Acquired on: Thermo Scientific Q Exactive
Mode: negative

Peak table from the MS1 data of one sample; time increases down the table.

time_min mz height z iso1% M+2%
11.27 119.077 3.4e4 - - -
11.28 115.004 5.1e4 - - -
11.29 96.939 6.5e4 - - -
11.29 83.050 3.2e4 - - -
11.30 145.042 3.0e4 - - -
11.31 140.963 1.9e5 - - -
11.33 145.154 3.0e4 - - -
11.35 122.033 1.7e5 - - -
11.35 105.955 5.6e4 - - -
11.37 140.964 2.0e5 - - -
11.37 96.939 6.1e4 - - -
11.37 118.993 2.9e4 - - -
11.39 156.999 7.7e4 - - -
11.41 227.101 9.1e4 - - -
11.41 265.057 4.2e4 - - -
11.45 141.071 1.9e5 - - -
11.45 97.000 6.0e4 - - -
11.47 105.955 5.5e4 - - -
11.48 96.939 5.6e4 - - -
11.48 217.108 2.9e4 - - -
11.50 148.906 7.1e4 - - -
11.51 122.033 1.7e5 1 9 -
11.51 83.001 4.2e4 - - -
11.54 180.924 6.7e4 - - -
11.58 156.998 6.9e4 - - -
11.60 181.947 4.3e4 - - -
11.61 122.033 1.6e5 - - -
11.61 148.906 6.7e4 - - -
11.62 141.070 1.9e5 - - -
11.62 140.963 1.8e5 - - -
11.67 122.033 1.7e5 - - -
11.70 156.999 7.0e4 - - -
11.72 141.071 1.9e5 - - -
11.77 105.955 6.0e4 - - -
11.81 105.955 5.0e4 - - -
11.88 148.906 6.8e4 - - -
11.91 140.964 1.9e5 - - -
11.91 98.974 3.0e4 - - -
11.93 141.071 1.8e5 - - -
11.93 105.955 5.9e4 - - -
11.98 83.049 4.4e4 - - -
11.99 156.998 7.0e4 - - -
12.01 83.001 4.4e4 - - -
12.02 141.070 1.6e5 - - -
12.06 105.955 5.4e4 - - -
12.07 141.071 1.9e5 - - -
12.08 122.033 1.6e5 - - -
12.09 140.964 1.9e5 - - -
12.12 105.955 5.3e4 - - -
12.12 96.939 4.0e4 - - -
12.13 123.989 6.0e4 - - -
12.18 122.034 1.4e5 - - -
12.19 156.998 8.0e4 - - -
12.28 148.906 7.7e4 - - -
12.34 140.963 2.0e5 - - -
12.34 96.939 4.8e4 - - -
12.34 83.001 4.8e4 - - -
12.34 105.955 4.8e4 - - -
12.34 118.993 3.0e4 - - -
12.40 141.070 2.1e5 - - -
12.42 105.955 6.1e4 - - -
12.43 156.998 7.1e4 - - -
12.44 83.049 4.8e4 - - -
12.45 141.071 2.1e5 1 5 -
12.48 140.963 2.0e5 - - -
12.48 162.960 5.3e4 - - -
12.48 217.108 3.2e4 - - -
12.49 83.001 4.7e4 - - -
12.50 105.955 6.8e4 - - -
12.52 96.939 5.0e4 - - -
12.52 83.001 4.2e4 - - -
12.54 140.964 2.2e5 - - -
12.55 148.906 6.8e4 - - -
12.55 156.999 6.7e4 - - -
12.57 141.070 2.2e5 - - -
12.58 83.049 3.9e4 - - -
12.59 156.998 7.0e4 - - -
12.60 140.963 2.3e5 - - -
12.60 100.926 2.8e4 - - -
12.61 148.906 7.3e4 - - -
12.62 260.976 1.0e5 - - -
12.63 122.033 1.8e5 - - -
12.64 105.955 6.6e4 - - -
12.64 364.961 3.2e4 - - -
12.64 118.994 2.9e4 - - -
12.65 299.006 2.9e4 - - -
12.66 181.009 9.9e4 - - -
12.69 143.991 7.3e4 - - -
12.69 156.998 7.1e4 - - -
12.69 118.993 4.5e4 - - -
12.69 158.082 3.7e4 - - -
12.69 172.098 2.8e4 - - -
12.70 99.926 2.2e5 - - -
12.70 105.955 6.0e4 - - -
12.73 143.916 1.7e5 - - -
12.74 140.964 2.2e5 - - -
12.76 156.999 7.0e4 - - -
12.77 141.070 2.1e5 - - -
12.78 282.958 8.4e4 - - -
12.78 204.971 8.2e4 - - -
12.78 246.981 6.2e4 - - -
12.82 200.955 3.5e4 - - -
12.83 105.955 6.6e4 - - -
12.84 141.071 1.9e5 - - -
12.84 148.906 6.8e4 - - -
12.84 191.056 6.4e4 - - -
12.84 132.982 3.7e4 - - -
12.85 228.932 3.1e4 - - -
12.86 83.050 3.1e4 - - -
12.86 118.994 3.0e4 - - -
12.87 105.955 5.5e4 - - -
12.88 177.040 5.5e4 - - -
12.88 97.001 5.5e4 - - -
12.89 115.004 9.3e4 - - -
12.91 96.976 8.0e4 - - -
12.92 98.972 5.0e4 - - -
12.93 189.040 3.5e4 - - -
12.95 175.025 3.3e4 - - -
12.96 171.911 3.6e4 - - -
12.96 83.001 3.1e4 - - -
12.97 122.033 1.7e5 - - -
12.98 426.022 3.5e4 - - -
13.00 156.999 8.8e4 - - -
13.01 141.071 1.6e5 - - -
13.04 140.964 1.7e5 - - -
13.04 122.033 1.6e5 - - -
13.04 96.939 8.5e4 - - -
13.05 158.939 2.6e5 - - -
13.05 134.895 1.9e5 - - -
13.05 160.935 1.3e5 - - -
13.05 159.939 6.2e4 - - -
13.05 136.892 4.8e4 - - -
13.05 115.921 3.5e4 - - -
13.06 117.929 8.2e4 - - -
13.06 114.934 4.1e4 - - -
13.06 236.953 2.8e4 - - -
13.07 141.070 1.6e5 - - -
13.07 140.963 1.1e5 - - -
13.07 111.009 1.1e5 - - -
13.07 97.000 8.8e4 - - -
13.07 192.023 7.4e4 1 23 -
13.07 155.063 3.0e4 - - -
13.07 196.895 3.0e4 - - -
13.07 195.906 2.9e4 - - -
13.08 194.906 2.2e5 - - -
13.09 98.974 5.8e4 - - -
13.10 194.946 1.5e5 - - -
13.10 96.939 9.2e4 - - -
13.10 156.998 9.0e4 - - -
13.10 121.039 2.9e4 - - -
13.11 115.004 4.4e4 - - -
13.11 83.001 3.3e4 - - -
13.11 83.049 3.2e4 - - -
13.11 118.994 3.1e4 - - -
13.12 176.936 6.0e4 - - -
13.13 314.906 3.9e4 - - -
13.13 159.965 3.8e4 - - -
13.13 154.940 3.3e4 - - -
13.14 122.033 1.8e5 - - -
13.15 174.947 1.4e5 - - -
13.15 336.887 3.8e4 - - -
13.16 97.000 8.8e4 - - -
13.18 96.939 8.9e4 - - -
13.23 96.939 6.4e4 - - -
13.24 156.999 9.6e4 - - -
13.25 269.212 7.0e4 - - -
13.25 158.082 6.0e4 - - -
13.25 144.067 5.1e4 - - -
13.25 297.243 5.1e4 - - -
13.25 271.228 3.9e4 - - -
13.25 172.098 3.4e4 - - -
13.25 255.197 3.2e4 - - -
13.25 136.863 2.8e4 - - -
13.28 140.963 1.5e5 - - -
13.28 97.000 7.3e4 - - -
13.35 83.001 3.1e4 - - -
13.38 141.071 1.7e5 - - -
13.38 122.033 1.6e5 - - -
13.38 119.077 4.6e4 - - -
13.38 83.049 3.9e4 - - -
13.45 156.998 8.8e4 - - -
13.48 140.963 1.6e5 - - -
13.53 96.939 5.5e4 - - -
13.53 83.001 3.5e4 - - -
13.53 136.863 3.2e4 - - -
13.54 83.050 2.8e4 - - -
13.55 121.039 3.3e4 - - -
13.56 124.040 5.2e4 - - -
13.56 86.025 5.1e4 - - -
13.56 120.988 3.8e4 - - -
13.56 118.993 3.7e4 - - -
13.56 136.863 3.1e4 - - -
13.57 96.939 6.0e4 - - -
13.57 83.001 4.3e4 - - -
13.57 97.041 2.9e4 - - -
13.57 118.051 2.8e4 - - -
13.60 141.071 1.6e5 - - -
13.66 156.998 1.0e5 - - -
13.72 140.964 1.4e5 - - -
13.72 96.939 4.7e4 - - -
13.72 97.001 4.6e4 - - -
13.72 136.863 3.3e4 - - -
13.76 140.963 1.7e5 - - -
13.76 154.940 3.4e4 - - -
13.79 156.998 1.0e5 - - -
13.82 141.070 1.6e5 - - -
13.86 98.974 3.0e4 - - -
13.91 97.001 3.1e4 - - -
13.98 140.964 1.6e5 - - -
13.98 96.939 4.7e4 - - -
14.02 115.004 4.1e4 - - -
14.04 98.974 3.1e4 - - -
14.07 156.998 9.6e4 - - -
14.10 96.939 4.8e4 - - -
14.11 117.056 2.9e5 - - -
14.11 141.070 2.5e5 1 4 -
14.11 116.035 2.3e5 - - -
14.11 130.051 1.6e5 - - -
14.11 92.034 1.4e5 - - -
14.11 158.082 1.1e5 - - -
14.11 144.067 1.0e5 - - -
14.11 116.973 9.3e4 - - -
14.11 83.049 6.4e4 - - -
14.11 172.098 5.6e4 - - -
14.11 127.015 5.6e4 - - -
14.11 153.017 5.3e4 - - -
14.11 124.052 4.7e4 - - -
14.11 118.051 4.1e4 - - -
14.11 136.863 3.9e4 - - -
14.11 105.019 3.7e4 - - -
14.11 102.020 3.3e4 - - -
14.11 305.023 3.1e4 - - -
14.12 140.963 1.6e5 - - -
14.15 121.040 3.0e4 - - -
14.18 156.998 9.8e4 - - -
14.20 121.073 6.1e4 - - -
14.20 92.034 5.4e4 - - -
14.20 118.994 4.4e4 - - -
14.20 120.988 3.2e4 - - -
14.20 123.036 2.9e4 - - -
14.28 83.049 3.3e4 - - -
14.28 155.064 3.0e4 - - -
14.35 140.963 1.6e5 - - -
14.35 83.001 3.8e4 - - -
14.35 154.940 3.4e4 - - -
14.41 140.963 1.6e5 - - -
14.42 141.071 1.7e5 - - -
14.43 105.955 4.8e4 - - -
14.44 97.001 4.1e4 - - -
14.47 140.963 1.6e5 - - -
14.51 246.981 5.2e4 - - -
14.54 141.070 1.7e5 - - -
14.56 148.906 4.8e4 - - -
14.56 105.955 4.5e4 - - -
14.62 204.971 7.0e4 - - -
14.63 141.070 1.6e5 1 5 -
14.63 155.063 3.5e4 - - -
14.64 105.955 4.5e4 - - -
14.66 96.939 4.2e4 - - -
14.70 141.071 1.3e5 - - -
14.70 228.932 3.1e4 - - -
14.70 83.050 2.9e4 - - -
14.77 156.998 1.1e5 - - -
14.78 141.070 1.6e5 - - -
14.78 148.906 4.5e4 - - -
14.90 141.071 1.3e5 - - -
14.96 293.176 1.7e5 1 13 -
14.96 269.212 1.1e5 - - -
14.96 213.150 9.2e4 - - -
14.96 271.228 7.5e4 - - -
14.96 158.082 7.4e4 - - -
14.96 144.067 6.1e4 - - -
14.96 172.098 5.9e4 - - -
14.96 124.052 4.3e4 - - -
14.96 255.197 4.3e4 - - -
14.96 96.939 4.1e4 - - -
14.96 187.134 3.8e4 - - -
14.96 221.155 3.0e4 - - -
14.96 227.165 2.8e4 - - -
14.98 162.960 5.6e4 - - -
14.98 154.940 3.5e4 - - -
15.01 141.071 1.6e5 - - -
15.03 97.001 3.5e4 - - -
15.12 156.998 9.9e4 - - -
15.16 116.035 2.3e5 - - -
15.16 140.963 1.9e5 - - -
15.16 130.051 1.6e5 - - -
15.16 92.034 1.2e5 - - -
15.16 158.082 1.0e5 - - -
15.16 144.067 8.7e4 - - -
15.16 90.028 8.0e4 - - -
15.16 269.212 7.1e4 - - -
15.16 120.988 7.0e4 - - -
15.16 165.038 6.7e4 - - -
15.16 83.001 5.6e4 - - -
15.16 153.017 4.7e4 - - -
15.16 127.015 4.7e4 - - -
15.16 88.998 4.0e4 - - -
15.16 123.036 3.4e4 - - -
15.17 140.963 9.5e4 - - -
15.17 155.064 3.2e4 - - -
15.22 156.998 9.6e4 - - -
15.23 198.954 4.3e4 - - -
15.26 98.025 3.5e5 - - -
15.26 158.082 1.9e5 - - -
15.26 141.071 1.9e5 - - -
15.26 116.035 1.8e5 - - -
15.26 144.067 1.6e5 - - -
15.26 130.051 1.5e5 - - -
15.26 172.098 1.2e5 - - -
15.26 119.077 1.1e5 - - -
15.26 92.034 8.0e4 - - -
15.26 118.994 7.8e4 - - -
15.26 124.052 7.7e4 - - -
15.26 271.228 7.5e4 - - -
15.26 186.113 6.2e4 - - -
15.26 83.049 5.4e4 - - -
15.26 118.051 4.7e4 - - -
15.26 153.017 4.4e4 - - -
15.26 162.020 4.3e4 - - -
15.26 305.023 4.3e4 - - -
15.26 77.015 3.9e4 - - -
15.26 154.087 3.2e4 - - -
15.26 152.044 3.1e4 - - -
15.31 115.004 4.5e4 - - -
15.33 156.998 9.3e4 - - -
15.34 140.964 1.8e5 - - -
15.34 83.001 3.9e4 - - -
15.36 134.865 9.5e4 - - -
15.37 132.868 1.8e5 - - -
15.37 134.866 6.3e4 - - -
15.37 224.803 5.7e4 - - -
15.37 136.863 5.0e4 - - -
15.37 86.025 4.9e4 - - -
15.37 303.145 3.0e4 - - -
15.37 217.108 2.9e4 - - -
15.38 184.098 1.3e5 - - -
15.38 122.061 4.5e4 - - -
15.38 241.108 2.9e4 - - -
15.42 110.036 6.2e4 - - -
15.42 115.051 3.4e4 - - -
15.43 97.041 9.3e4 - - -
15.43 87.020 5.7e4 - - -
15.43 205.072 5.2e4 - - -
15.43 148.906 4.9e4 - - -
15.44 105.955 6.2e4 - - -
15.44 213.015 5.6e4 - - -
15.44 132.982 4.5e4 - - -
15.44 155.064 3.0e4 - - -
15.45 158.939 1.6e5 - - -
15.45 159.939 3.3e4 - - -
15.46 160.935 7.0e4 - - -
15.47 74.024 2.1e5 - - -
15.47 102.056 1.9e5 - - -
15.47 145.098 1.2e5 - - -
15.47 123.056 1.2e5 - - -
15.47 88.040 1.1e5 - - -
15.47 151.051 6.7e4 - - -
15.47 165.078 5.7e4 - - -
15.47 181.062 5.2e4 - - -
15.47 139.051 5.1e4 - - -
15.47 137.072 4.0e4 - - -
15.47 299.006 3.3e4 - - -
15.47 111.057 3.3e4 - - -
15.48 118.994 3.2e4 - - -
15.49 201.025 3.2e5 1 6 14
15.49 218.006 7.2e4 - - -
15.49 94.972 6.2e4 - - -
15.51 220.996 2.8e4 - - -
15.52 148.033 4.4e4 - - -
15.52 202.026 4.2e4 - - -
15.53 224.166 3.0e5 - - -
15.53 293.176 2.9e5 - - -
15.53 186.104 2.4e5 - - -
15.53 131.071 2.3e5 - - -
15.53 124.052 2.2e5 - - -
15.53 158.082 1.7e5 - - -
15.53 130.051 1.5e5 - - -
15.53 269.212 1.5e5 - - -
15.53 144.067 1.4e5 - - -
15.53 171.066 1.4e5 - - -
15.53 213.150 1.3e5 - - -
15.53 145.087 1.3e5 - - -
15.53 352.213 1.3e5 - - -
15.53 112.041 1.3e5 - - -
15.53 172.098 1.3e5 - - -
15.53 215.051 1.2e5 - - -
15.53 271.228 1.2e5 - - -
15.53 297.243 1.1e5 - - -
15.53 137.036 1.1e5 - - -
15.53 173.082 1.1e5 - - -
15.53 164.072 1.1e5 - - -
15.53 243.124 1.1e5 - - -
15.53 159.103 1.1e5 - - -
15.53 124.040 1.0e5 - - -
15.53 135.045 9.8e4 - - -
15.53 173.118 8.6e4 - - -
15.53 167.071 8.0e4 - - -
15.53 144.045 7.9e4 - - -
15.53 346.260 7.9e4 - - -
